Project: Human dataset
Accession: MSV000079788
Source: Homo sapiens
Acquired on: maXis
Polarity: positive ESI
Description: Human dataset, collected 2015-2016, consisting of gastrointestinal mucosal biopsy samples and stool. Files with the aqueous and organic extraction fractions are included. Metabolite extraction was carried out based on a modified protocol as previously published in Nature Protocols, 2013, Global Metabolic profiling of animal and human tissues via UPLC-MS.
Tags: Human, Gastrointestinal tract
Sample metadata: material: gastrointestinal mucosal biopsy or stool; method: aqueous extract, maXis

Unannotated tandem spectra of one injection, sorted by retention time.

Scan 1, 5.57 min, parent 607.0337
+ (up to 8%):
199.126 / 178.117 / 175.098 / 168.109 / 134.089 / 131.069 / 117.092
++ (8 to 33%):
221.140 / 210.118 / 188.104 / 166.092 / 155.101 / 146.095 / 124.082 / 102.068
+++ (over 33%):
177.114 / 144.078 / 133.087

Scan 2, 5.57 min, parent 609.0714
+ (up to 8%):
210.127 / 199.138 / 188.114 / 178.126 / 175.107 / 131.076 / 117.099 / 111.080
++ (8 to 33%):
221.151 / 166.100 / 155.108 / 146.102 / 144.085 / 134.098 / 124.088
+++ (over 33%):
177.123 / 133.094 / 102.074

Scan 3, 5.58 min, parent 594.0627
+ (up to 8%):
221.153 / 199.136 / 178.127 / 166.099 / 144.086 / 136.081 / 134.098 / 131.076 / 120.088 / 117.098 / 113.069
++ (8 to 33%):
155.108 / 146.102 / 124.089 / 111.080
+++ (over 33%):
177.122 / 133.094 / 102.074

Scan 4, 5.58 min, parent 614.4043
+ (up to 8%):
525.319 / 481.292 / 437.261 / 305.174 / 178.126 / 175.105 / 168.117
++ (8 to 33%):
221.152 / 188.114 / 166.100 / 155.109 / 146.102 / 144.085 / 134.097 / 124.088 / 102.074
+++ (over 33%):
177.123 / 133.094

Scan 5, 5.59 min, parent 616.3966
+ (up to 8%):
569.349 / 481.293 / 437.261 / 265.179 / 178.126 / 134.096 / 117.098
++ (8 to 33%):
221.151 / 188.113 / 168.116 / 166.099 / 155.109 / 146.102 / 144.085 / 124.088 / 102.074
+++ (over 33%):
177.122 / 133.094

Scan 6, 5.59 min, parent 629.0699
+ (up to 8%):
393.233 / 265.179 / 254.159 / 178.126 / 155.107
++ (8 to 33%):
232.142 / 221.151 / 210.129 / 188.114 / 146.102 / 138.040 / 131.077 / 124.088 / 102.073
+++ (over 33%):
177.122 / 166.099 / 144.085 / 133.094

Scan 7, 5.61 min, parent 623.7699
+ (up to 8%):
558.072 / 478.038 / 476.042 / 456.033 / 394.010 / 177.130 / 155.114 / 146.109 / 124.093 / 102.078
++ (8 to 33%):
540.061 / 133.099
+++ (over 33%):
622.094

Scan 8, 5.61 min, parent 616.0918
+ (up to 8%):
614.401 / 481.312 / 134.102
++ (8 to 33%):
393.248 / 221.160 / 178.131 / 175.116 / 168.125 / 166.108 / 155.115 / 146.109 / 144.092 / 131.083 / 117.104 / 102.078
+++ (over 33%):
177.130 / 133.099 / 124.093

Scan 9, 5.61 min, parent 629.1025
+ (up to 8%):
569.369 / 525.339 / 393.249 / 199.145 / 134.102 / 113.070
++ (8 to 33%):
221.160 / 188.123 / 168.124 / 166.107 / 155.114 / 146.108 / 131.083 / 124.093 / 102.078
+++ (over 33%):
177.130 / 144.091 / 133.099

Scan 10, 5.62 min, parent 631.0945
+ (up to 8%):
393.248 / 265.191 / 210.136 / 199.145 / 175.113 / 134.103 / 117.102
++ (8 to 33%):
221.160 / 188.123 / 168.124 / 166.107 / 155.114 / 146.108 / 144.091
+++ (over 33%):
177.130 / 133.099 / 124.093 / 102.078

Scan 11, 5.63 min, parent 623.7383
+ (up to 8%):
558.040 / 478.009 / 476.013 / 456.007 / 393.987 / 177.119 / 133.092 / 124.086 / 102.072
++ (8 to 33%):
540.028
+++ (over 33%):
622.057

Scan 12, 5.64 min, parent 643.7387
+ (up to 8%):
393.227 / 232.137 / 199.133 / 178.122 / 175.103
++ (8 to 33%):
221.147 / 210.123 / 188.111 / 168.113 / 166.097 / 155.106 / 146.100 / 144.082 / 134.095 / 124.085 / 102.072
+++ (over 33%):
177.119 / 133.091

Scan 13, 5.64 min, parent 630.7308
+ (up to 8%):
229.161
++ (8 to 33%):
525.307 / 437.252 / 393.223 / 305.168 / 265.175 / 221.147 / 190.128 / 168.114 / 166.097 / 155.105 / 146.100 / 144.083 / 131.076 / 102.071
+++ (over 33%):
177.119 / 133.091 / 124.086

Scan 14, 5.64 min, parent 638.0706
+ (up to 8%):
265.175 / 210.123 / 178.122 / 175.104 / 166.097 / 134.095 / 131.075 / 117.097 / 113.065 / 111.078
++ (8 to 33%):
221.147 / 155.105 / 146.100 / 144.083 / 124.086
+++ (over 33%):
177.119 / 133.092 / 102.072

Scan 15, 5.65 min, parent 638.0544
+ (up to 8%):
221.140 / 178.115 / 175.097 / 168.108 / 166.091 / 159.100 / 144.077 / 134.090 / 131.070 / 117.091 / 113.060 / 111.072
++ (8 to 33%):
155.099 / 146.094 / 124.081
+++ (over 33%):
177.112 / 133.086 / 102.068

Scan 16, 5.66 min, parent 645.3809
+ (up to 8%):
525.285 / 437.237 / 349.181 / 134.090
++ (8 to 33%):
221.140 / 188.104 / 178.114 / 175.096 / 166.091 / 155.099 / 146.094 / 144.076 / 131.070 / 124.081 / 117.092
+++ (over 33%):
177.112 / 133.086 / 102.068

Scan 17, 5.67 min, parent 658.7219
+ (up to 8%):
437.238 / 265.165 / 232.130 / 210.116 / 199.125 / 175.095 / 168.107
++ (8 to 33%):
221.138 / 188.105 / 166.090 / 155.099 / 146.094 / 134.089 / 124.080 / 102.068
+++ (over 33%):
177.112 / 144.077 / 133.086

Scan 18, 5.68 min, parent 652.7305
+ (up to 8%):
199.124 / 188.105 / 175.097 / 168.106 / 159.100 / 144.077 / 134.090 / 131.071 / 117.091 / 113.061 / 111.074
++ (8 to 33%):
221.139 / 155.100 / 146.094
+++ (over 33%):
177.113 / 133.086 / 124.081 / 102.068

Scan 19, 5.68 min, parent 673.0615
+ (up to 8%):
437.236 / 265.164 / 243.152 / 232.130
++ (8 to 33%):
393.206 / 221.138 / 210.117 / 188.105 / 168.108 / 155.099 / 146.094 / 134.089 / 124.081 / 102.067
+++ (over 33%):
177.113 / 166.090 / 144.077 / 133.086

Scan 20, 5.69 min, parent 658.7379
+ (up to 8%):
613.346 / 393.211 / 331.170 / 232.127 / 175.096 / 168.109 / 135.099
++ (8 to 33%):
221.138 / 188.104 / 178.115 / 166.090 / 155.099 / 146.094 / 124.081 / 102.067
+++ (over 33%):
177.112 / 144.077 / 133.086

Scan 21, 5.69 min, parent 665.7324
+ (up to 8%):
622.023 / 199.125 / 178.116 / 168.105 / 117.091 / 111.073
++ (8 to 33%):
221.138 / 188.103 / 175.097 / 166.090 / 155.099 / 146.094 / 144.078 / 134.090
+++ (over 33%):
177.113 / 133.086 / 124.081 / 102.068

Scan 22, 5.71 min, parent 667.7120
+ (up to 8%):
622.002 / 232.118 / 199.117 / 178.107 / 168.100 / 166.083 / 144.072 / 134.084 / 131.065 / 117.087 / 111.067
++ (8 to 33%):
221.130 / 155.092 / 146.087 / 124.076
+++ (over 33%):
177.105 / 133.081 / 102.063

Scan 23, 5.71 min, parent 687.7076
++ (8 to 33%):
657.347 / 481.241 / 331.159 / 265.153 / 254.133 / 232.118 / 221.130 / 210.108 / 188.095 / 175.088 / 155.092 / 146.087 / 124.075 / 102.063
+++ (over 33%):
177.105 / 166.083 / 144.071 / 133.081

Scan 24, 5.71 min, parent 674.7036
+ (up to 8%):
265.154 / 210.105 / 199.117 / 190.114 / 175.089 / 168.100 / 134.084 / 122.059
++ (8 to 33%):
221.129 / 188.094 / 166.082 / 155.092 / 146.088 / 124.075 / 102.064
+++ (over 33%):
177.105 / 144.071 / 133.081

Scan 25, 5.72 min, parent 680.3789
+ (up to 8%):
210.106 / 199.115 / 188.094 / 178.108 / 175.090 / 168.101 / 166.082 / 134.083 / 131.066 / 117.087
++ (8 to 33%):
221.129 / 155.092 / 146.088 / 144.072 / 124.076
+++ (over 33%):
177.105 / 133.081 / 102.064

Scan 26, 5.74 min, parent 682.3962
+ (up to 8%):
188.098 / 178.111 / 175.092 / 144.075 / 134.086 / 117.088 / 111.071
++ (8 to 33%):
221.133 / 199.121 / 168.103 / 166.087 / 155.095 / 146.090 / 131.065
+++ (over 33%):
177.108 / 133.082 / 124.078 / 102.065

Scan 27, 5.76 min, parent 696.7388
+ (up to 8%):
199.121 / 178.113 / 168.103 / 166.085 / 131.066 / 117.089 / 113.057 / 111.071
++ (8 to 33%):
221.133 / 175.092 / 155.095 / 146.090 / 144.073 / 134.085
+++ (over 33%):
177.109 / 133.083 / 124.078 / 102.065

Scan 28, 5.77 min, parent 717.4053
+ (up to 8%):
265.158 / 178.112 / 168.102 / 131.067
++ (8 to 33%):
232.124 / 221.133 / 210.111 / 199.121 / 188.098 / 175.092 / 166.086 / 155.095 / 146.091 / 124.078 / 102.065
+++ (over 33%):
177.108 / 144.074 / 133.083

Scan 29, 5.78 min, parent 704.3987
++ (8 to 33%):
349.175 / 265.159 / 232.122 / 221.135 / 188.098 / 187.140 / 175.092 / 168.103 / 166.086 / 155.096 / 146.092 / 131.066 / 129.101
+++ (over 33%):
177.107 / 144.074 / 133.083 / 124.078 / 102.065

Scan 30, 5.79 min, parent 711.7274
+ (up to 8%):
199.115 / 188.091 / 178.106 / 175.086 / 168.095 / 166.082 / 134.082 / 131.063 / 129.097 / 115.069
++ (8 to 33%):
221.126 / 155.090 / 146.086 / 144.068
+++ (over 33%):
177.103 / 133.079 / 124.074 / 102.062

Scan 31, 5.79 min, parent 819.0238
+ (up to 8%):
622.262
++ (8 to 33%):
465.210 / 436.206 / 408.213 / 365.175 / 337.180 / 319.152 / 300.139 / 282.130 / 221.101 / 209.091 / 203.090 / 185.082 / 171.104 / 120.074 / 110.065
+++ (over 33%):
318.148 / 199.097

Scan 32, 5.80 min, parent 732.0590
+ (up to 8%):
190.108 / 134.082
++ (8 to 33%):
254.130 / 232.117 / 221.126 / 210.103 / 188.093 / 175.087 / 168.098 / 155.091 / 146.087 / 144.069 / 131.062 / 124.073 / 102.062
+++ (over 33%):
177.103 / 166.081 / 133.079

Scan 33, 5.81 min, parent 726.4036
+ (up to 8%):
210.105 / 178.103 / 175.086 / 159.093 / 134.082 / 117.084 / 115.071 / 111.069
++ (8 to 33%):
221.129 / 199.116 / 168.100 / 155.092 / 146.086 / 144.071
+++ (over 33%):
177.103 / 133.080 / 124.075 / 102.063

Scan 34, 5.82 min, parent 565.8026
+ (up to 8%):
437.212 / 210.106 / 196.076 / 178.106
++ (8 to 33%):
481.237 / 232.116 / 221.127 / 188.093 / 168.098 / 166.082 / 155.091 / 146.087 / 138.026 / 124.074
+++ (over 33%):
177.103 / 144.070 / 133.080 / 102.063

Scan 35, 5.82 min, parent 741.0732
+ (up to 8%):
232.117 / 188.093 / 178.106 / 175.088 / 168.099 / 117.085 / 115.071
++ (8 to 33%):
221.127 / 199.115 / 166.082 / 155.092 / 146.087 / 144.070 / 134.082 / 102.062
+++ (over 33%):
177.103 / 133.079 / 124.074

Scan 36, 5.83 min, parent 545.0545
+ (up to 8%):
437.210 / 283.161 / 178.104 / 159.093 / 146.064 / 135.084 / 134.085 / 111.066
++ (8 to 33%):
221.128 / 166.082 / 155.091 / 146.087 / 144.070 / 131.062
+++ (over 33%):
177.104 / 133.079 / 124.074 / 102.063

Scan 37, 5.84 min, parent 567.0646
+ (up to 8%):
199.117 / 178.106 / 175.088 / 168.098 / 166.082 / 134.082 / 117.085 / 115.070 / 111.067
++ (8 to 33%):
221.127 / 155.091 / 146.087 / 144.069 / 131.062
+++ (over 33%):
177.104 / 133.080 / 124.075 / 102.063

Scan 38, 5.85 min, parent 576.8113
+ (up to 8%):
569.287 / 481.237 / 190.111 / 178.107 / 174.064
++ (8 to 33%):
525.262 / 437.213 / 221.127 / 188.094 / 168.099 / 166.081 / 155.092 / 146.087 / 124.074
+++ (over 33%):
177.104 / 144.070 / 133.079 / 102.063

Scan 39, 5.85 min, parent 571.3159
+ (up to 8%):
569.283 / 481.238 / 188.093 / 178.106 / 168.098 / 134.083
++ (8 to 33%):
525.260 / 437.214 / 393.190 / 221.127 / 166.081 / 155.091 / 146.086 / 144.070
+++ (over 33%):
177.103 / 133.080 / 124.075 / 102.063

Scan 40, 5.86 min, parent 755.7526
+ (up to 8%):
243.140 / 188.093 / 178.106 / 168.097 / 166.080 / 134.083 / 129.095 / 117.086
++ (8 to 33%):
221.127 / 199.113 / 175.087 / 155.091 / 146.087 / 144.070 / 102.062
+++ (over 33%):
177.103 / 133.079 / 124.074

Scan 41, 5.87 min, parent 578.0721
+ (up to 8%):
221.127 / 188.094 / 178.107 / 175.087 / 166.082 / 137.056 / 134.083 / 131.063 / 117.085 / 111.068
++ (8 to 33%):
168.099 / 155.091 / 146.087 / 144.070
+++ (over 33%):
177.104 / 133.080 / 124.075 / 102.063

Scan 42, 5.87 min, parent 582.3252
+ (up to 8%):
525.264 / 481.239 / 437.214 / 393.191 / 188.093 / 175.088 / 131.062 / 113.054
++ (8 to 33%):
221.128 / 168.099 / 166.080 / 155.092 / 146.087 / 144.070
+++ (over 33%):
177.104 / 133.079 / 124.075 / 102.063

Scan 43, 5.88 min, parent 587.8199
+ (up to 8%):
569.287 / 464.195 / 188.093 / 178.106 / 175.088 / 168.098 / 131.064 / 117.086
++ (8 to 33%):
221.128 / 166.082 / 155.091 / 146.087 / 144.069 / 134.083
+++ (over 33%):
177.103 / 133.080 / 124.075 / 102.063

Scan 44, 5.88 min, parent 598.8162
++ (8 to 33%):
569.288 / 525.262 / 481.237 / 437.217 / 393.190 / 232.118 / 221.128 / 210.107 / 190.110 / 188.094 / 155.092 / 146.086 / 124.075 / 102.063
+++ (over 33%):
177.104 / 166.082 / 144.070 / 133.080

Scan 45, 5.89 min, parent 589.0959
+ (up to 8%):
465.214 / 464.207 / 190.116 / 175.092 / 168.104 / 166.087 / 134.087 / 131.067 / 113.058 / 111.070
++ (8 to 33%):
221.133 / 155.096 / 146.091 / 144.074
+++ (over 33%):
177.109 / 133.084 / 124.078 / 102.066

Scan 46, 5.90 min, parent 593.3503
+ (up to 8%):
437.227 / 393.201 / 210.111 / 178.112 / 134.087 / 131.068
++ (8 to 33%):
569.301 / 221.134 / 188.099 / 168.103 / 166.086 / 155.096 / 146.091 / 144.073
+++ (over 33%):
177.109 / 133.083 / 124.079 / 102.065

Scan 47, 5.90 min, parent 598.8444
+ (up to 8%):
437.226 / 265.158 / 199.122 / 188.099 / 178.112 / 175.092 / 134.087 / 117.090
++ (8 to 33%):
221.133 / 168.103 / 166.086 / 155.095 / 146.091 / 144.074 / 124.078
+++ (over 33%):
177.109 / 133.084 / 102.066

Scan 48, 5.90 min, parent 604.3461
+ (up to 8%):
481.252 / 265.159 / 232.126 / 210.112 / 190.116 / 178.112 / 134.087
++ (8 to 33%):
221.134 / 188.099 / 168.102 / 166.086 / 155.096 / 146.091 / 124.078
+++ (over 33%):
177.109 / 144.074 / 133.084 / 102.066

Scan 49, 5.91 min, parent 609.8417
+ (up to 8%):
525.277 / 481.252 / 437.228 / 393.202 / 232.126
++ (8 to 33%):
221.134 / 210.113 / 188.100 / 178.112 / 168.104 / 166.087 / 155.096 / 146.091 / 102.066
+++ (over 33%):
177.109 / 144.074 / 133.084 / 124.078

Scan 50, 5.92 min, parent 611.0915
+ (up to 8%):
210.106 / 188.094 / 178.107 / 175.088 / 174.065 / 131.063 / 113.055
++ (8 to 33%):
221.129 / 168.099 / 166.083 / 155.092 / 146.087 / 144.070 / 134.084
+++ (over 33%):
177.104 / 133.081 / 124.076 / 102.064

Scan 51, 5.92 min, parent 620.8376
++ (8 to 33%):
557.993 / 475.973 / 455.970 / 415.955 / 413.961 / 393.954 / 221.129 / 210.107 / 188.095 / 146.087 / 124.076 / 102.063
+++ (over 33%):
539.984 / 477.970 / 177.105 / 166.083 / 144.071 / 133.081

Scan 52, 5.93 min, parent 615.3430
+ (up to 8%):
481.243 / 393.193 / 210.107 / 178.108 / 175.088 / 131.064
++ (8 to 33%):
437.217 / 221.129 / 188.094 / 168.099 / 166.082 / 155.093 / 146.088 / 144.071 / 124.075
+++ (over 33%):
177.105 / 133.081 / 102.063

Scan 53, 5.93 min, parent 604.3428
+ (up to 8%):
481.243 / 393.192 / 349.167 / 305.143 / 188.095 / 131.063 / 117.087
++ (8 to 33%):
221.129 / 168.100 / 166.082 / 155.092 / 146.088 / 144.071 / 134.084 / 124.075 / 102.063
+++ (over 33%):
177.105 / 133.080

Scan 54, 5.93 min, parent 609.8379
+ (up to 8%):
180.093 / 178.107 / 175.088 / 168.099 / 159.094 / 144.071 / 134.085 / 131.064 / 117.087 / 111.067
++ (8 to 33%):
221.129 / 166.083 / 155.092 / 146.088
+++ (over 33%):
177.105 / 133.081 / 124.075 / 102.064

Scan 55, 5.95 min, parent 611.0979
+ (up to 8%):
188.096 / 180.096 / 175.089 / 134.085 / 131.063 / 117.086 / 113.055 / 111.069
++ (8 to 33%):
221.130 / 168.101 / 166.084 / 155.093 / 146.088 / 144.071
+++ (over 33%):
177.105 / 133.081 / 124.076 / 102.064

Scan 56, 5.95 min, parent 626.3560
+ (up to 8%):
481.244 / 188.096 / 178.108 / 175.088 / 134.085
++ (8 to 33%):
624.011 / 623.008 / 437.219 / 221.130 / 168.100 / 166.083 / 155.093 / 146.088 / 144.072
+++ (over 33%):
177.106 / 133.081 / 124.076 / 102.064

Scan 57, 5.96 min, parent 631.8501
+ (up to 8%):
210.108 / 188.096 / 178.108 / 175.089 / 159.095 / 134.084 / 131.065 / 117.087
++ (8 to 33%):
221.130 / 168.100 / 166.083 / 155.093 / 146.088 / 144.071
+++ (over 33%):
177.105 / 133.081 / 124.076 / 102.064

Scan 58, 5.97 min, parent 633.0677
+ (up to 8%):
199.105 / 188.082 / 178.098 / 175.078 / 168.090 / 166.073 / 131.055 / 117.078 / 113.047
++ (8 to 33%):
221.115 / 155.083 / 146.079 / 144.061 / 134.075
+++ (over 33%):
177.094 / 133.073 / 124.068 / 102.057

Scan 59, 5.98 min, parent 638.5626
+ (up to 8%):
265.135 / 190.099 / 178.097 / 175.077 / 134.075 / 117.079
++ (8 to 33%):
437.191 / 221.113 / 188.084 / 168.089 / 166.073 / 155.083 / 146.078 / 144.062 / 102.057
+++ (over 33%):
177.093 / 133.072 / 124.068

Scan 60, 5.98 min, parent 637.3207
+ (up to 8%):
437.185 / 349.145 / 190.101 / 175.077 / 168.089 / 131.057 / 113.049
++ (8 to 33%):
221.115 / 188.084 / 166.072 / 155.083 / 146.078 / 144.061 / 134.076 / 124.068
+++ (over 33%):
177.094 / 133.072 / 102.057

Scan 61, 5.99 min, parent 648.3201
+ (up to 8%):
481.211 / 210.095 / 190.100 / 178.098 / 175.078 / 134.075 / 117.078
++ (8 to 33%):
221.116 / 188.083 / 168.088 / 166.072 / 155.083 / 146.078 / 144.061
+++ (over 33%):
177.093 / 133.072 / 124.068 / 102.057

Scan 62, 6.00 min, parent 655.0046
+ (up to 8%):
199.081 / 188.062 / 178.077 / 175.059 / 168.071 / 166.053 / 134.060 / 131.041 / 117.066 / 111.048
++ (8 to 33%):
221.090 / 155.065 / 146.062 / 144.045
+++ (over 33%):
177.074 / 133.057 / 124.054 / 102.046

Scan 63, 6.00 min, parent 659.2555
+ (up to 8%):
481.157 / 393.124 / 178.077 / 175.056 / 134.060 / 117.066
++ (8 to 33%):
221.090 / 188.062 / 168.070 / 166.053 / 155.066 / 146.062 / 144.045 / 131.041
+++ (over 33%):
177.074 / 133.057 / 124.054 / 102.046

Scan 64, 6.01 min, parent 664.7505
+ (up to 8%):
199.082 / 188.062 / 178.077 / 175.058 / 168.070 / 134.060 / 131.042 / 117.065 / 113.035
++ (8 to 33%):
221.090 / 166.054 / 155.065 / 146.062 / 144.046
+++ (over 33%):
177.074 / 133.057 / 124.054 / 102.046

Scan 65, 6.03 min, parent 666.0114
+ (up to 8%):
188.062 / 178.077 / 175.058 / 168.071 / 166.053 / 144.046 / 134.061 / 131.042 / 117.066 / 113.036 / 111.049
++ (8 to 33%):
221.090 / 155.065 / 146.062
+++ (over 33%):
177.074 / 133.058 / 124.054 / 102.046

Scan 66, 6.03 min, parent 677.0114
+ (up to 8%):
199.083 / 188.061 / 178.077 / 175.058 / 166.054 / 159.067 / 134.060 / 131.041 / 117.066
++ (8 to 33%):
221.091 / 168.071 / 155.066 / 146.062 / 144.046
+++ (over 33%):
177.074 / 133.058 / 124.054 / 102.046

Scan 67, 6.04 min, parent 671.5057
+ (up to 8%):
481.160 / 437.143 / 393.123 / 210.071 / 190.078 / 175.058 / 134.061
++ (8 to 33%):
221.092 / 188.063 / 168.070 / 166.054 / 155.065 / 146.062 / 144.046
+++ (over 33%):
177.074 / 133.057 / 124.054 / 102.046

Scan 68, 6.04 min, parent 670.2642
+ (up to 8%):
481.160 / 199.083 / 190.081 / 178.077 / 175.058 / 131.043 / 117.067
++ (8 to 33%):
221.091 / 188.063 / 168.070 / 166.055 / 155.065 / 146.062 / 144.046
+++ (over 33%):
177.074 / 133.057 / 124.054 / 102.046

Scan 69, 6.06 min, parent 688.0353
+ (up to 8%):
199.087 / 178.081 / 175.062 / 166.057 / 144.049 / 134.064 / 131.045 / 117.069 / 113.038 / 111.051
++ (8 to 33%):
221.096 / 168.074 / 155.069 / 146.066
+++ (over 33%):
177.078 / 133.061 / 124.057 / 102.048

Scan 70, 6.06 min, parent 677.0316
+ (up to 8%):
199.087 / 178.081 / 175.063 / 166.058 / 144.050 / 134.063 / 115.053 / 113.038 / 111.052
++ (8 to 33%):
221.095 / 168.075 / 155.070 / 146.066 / 117.070
+++ (over 33%):
177.078 / 133.061 / 124.057 / 102.048

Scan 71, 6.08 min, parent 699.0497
+ (up to 8%):
199.089 / 178.084 / 175.065 / 166.060 / 144.050 / 134.065 / 131.046 / 117.070 / 115.054 / 111.053
++ (8 to 33%):
221.098 / 168.076 / 155.071 / 146.068
+++ (over 33%):
177.081 / 133.063 / 124.059 / 102.050

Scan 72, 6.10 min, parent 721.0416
+ (up to 8%):
199.085 / 178.080 / 175.060 / 166.056 / 144.047 / 134.063 / 131.043 / 117.068 / 113.037 / 111.051
++ (8 to 33%):
221.093 / 168.073 / 155.068 / 146.065
+++ (over 33%):
177.077 / 133.060 / 124.056 / 102.047

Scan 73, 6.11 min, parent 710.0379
+ (up to 8%):
199.086 / 178.077 / 168.073 / 144.047 / 117.067 / 115.052 / 113.037 / 111.050
++ (8 to 33%):
221.094 / 175.061 / 155.068 / 146.064 / 134.062 / 131.043
+++ (over 33%):
177.077 / 133.059 / 124.056 / 102.047

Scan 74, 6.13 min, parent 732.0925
+ (up to 8%):
199.098 / 190.094 / 178.091 / 175.072 / 159.079 / 134.070 / 117.075 / 113.045 / 111.058
++ (8 to 33%):
221.107 / 168.083 / 155.077 / 146.073 / 131.052
+++ (over 33%):
177.088 / 133.068 / 124.064 / 102.054
